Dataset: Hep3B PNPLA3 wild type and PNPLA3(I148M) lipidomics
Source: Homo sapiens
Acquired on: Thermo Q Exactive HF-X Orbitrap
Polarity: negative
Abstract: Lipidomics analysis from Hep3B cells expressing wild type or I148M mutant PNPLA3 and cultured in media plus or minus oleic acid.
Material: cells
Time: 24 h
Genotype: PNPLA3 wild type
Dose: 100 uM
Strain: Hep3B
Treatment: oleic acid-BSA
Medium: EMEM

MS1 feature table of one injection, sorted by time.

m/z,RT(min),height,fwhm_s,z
629.4432,14.92,4.3e4,19,-
676.5886,14.93,2.3e5,8,1
815.6042,14.93,2.2e5,38,-
1095.8533,14.93,2.1e5,13,1
1314.7520,14.93,1.8e5,7,1
777.6345,14.93,1.7e5,31,1
866.5895,14.93,1.2e5,12,1
649.5139,14.93,1.2e5,35,1
407.1686,14.93,8.5e4,26,-
1382.7402,14.93,8.0e4,6,1
763.6047,14.93,8.0e4,28,1
859.5878,14.93,7.8e4,11,1
1308.7355,14.93,7.3e4,5,1
1195.7692,14.93,6.1e4,8,-
1398.7050,14.93,4.5e4,4,-
224.8799,14.93,4.5e4,21,-
1168.7506,14.95,1.5e5,8,1
222.8778,14.95,1.3e5,15,-
219.8783,14.95,8.2e4,15,-
1262.7351,14.95,5.5e4,7,1
202.9284,14.95,4.5e4,10,-
232.9309,14.95,4.3e4,33,-
1330.7212,14.95,4.2e4,5,1
1132.7710,14.96,3.1e5,7,1
204.9399,14.96,5.9e4,21,-
595.3250,14.96,5.6e4,13,-
685.5059,14.96,5.0e4,24,-
875.6862,14.98,1.7e5,14,1
218.8776,14.98,4.3e4,14,-
1038.6784,14.99,6.0e4,7,1
782.5700,15.01,7.0e4,8,1
805.6441,15.02,4.0e5,18,1
872.6838,15.02,3.2e5,6,1
840.6577,15.02,2.9e5,6,1
820.6077,15.02,9.4e4,27,1
940.6703,15.02,5.5e4,6,1
838.5582,15.04,3.4e5,8,1
906.5456,15.04,1.1e5,10,1
866.6303,15.04,6.6e4,25,-
974.5332,15.04,5.8e4,6,1
900.5304,15.04,5.5e4,8,1
1006.7047,15.04,4.3e4,9,-
1047.6215,15.05,4.4e4,20,-
1482.9039,15.07,2.5e5,7,1
1381.8564,15.07,2.4e5,6,1
1161.7343,15.07,8.8e4,15,-
912.6510,15.08,1.4e5,19,1
751.5153,15.08,5.8e4,7,1
718.5620,15.08,4.9e4,6,-
979.6345,15.10,9.3e4,12,-
870.5629,15.10,6.4e4,9,1
249.0349,15.10,4.7e4,10,-
650.5731,15.12,3.0e5,6,1
794.6122,15.12,1.6e5,5,1
1187.7504,15.12,4.8e4,9,-
726.6251,15.13,3.2e5,5,1
1194.7738,15.13,1.6e5,6,1
473.2823,15.13,1.2e5,17,1
680.6199,15.13,9.9e4,5,-
973.6167,15.13,5.1e4,12,1
274.9768,15.13,4.7e4,20,-
285.2434,15.13,4.2e4,13,-
613.5049,15.15,2.9e5,5,1
1234.0411,15.15,1.6e5,5,1
221.1543,15.15,1.1e5,14,-
214.4420,15.15,9.9e4,14,-
1347.8122,15.15,8.1e4,5,1
313.2383,15.15,7.8e4,14,-
739.5542,15.15,6.9e4,5,-
1263.0477,15.15,6.4e4,7,-
692.5834,15.15,5.9e4,5,-
269.2122,15.15,5.6e4,13,-
1193.7897,15.15,5.5e4,12,-
707.5079,15.15,5.1e4,6,-
212.8813,15.15,4.9e4,15,-
271.1916,15.15,4.4e4,13,-
867.6334,15.15,4.3e4,17,-
784.5865,15.16,3.0e5,13,1
911.6478,15.16,2.6e5,18,-
783.6370,15.16,1.3e5,14,1
629.4919,15.16,1.3e5,6,1
715.5527,15.16,8.3e4,6,-
455.4104,15.16,8.2e4,16,-
1162.7381,15.16,7.5e4,12,-
579.5721,15.16,7.4e4,13,1
1142.7332,15.16,7.1e4,7,1
508.8759,15.16,7.0e4,9,-
242.1759,15.16,6.5e4,13,-
462.3225,15.16,5.9e4,13,-
682.5978,15.16,5.6e4,5,-
521.4938,15.16,5.4e4,11,-
283.1914,15.16,4.7e4,14,-
479.4470,15.16,4.5e4,12,-
356.9242,15.16,4.1e4,7,-
232.9863,15.17,3.3e5,13,-
1106.7556,15.17,2.5e5,6,1
249.0310,15.17,1.1e5,6,-
1288.7361,15.17,1.0e5,6,1
483.4419,15.17,9.5e4,12,-
283.2643,15.17,9.2e4,11,-
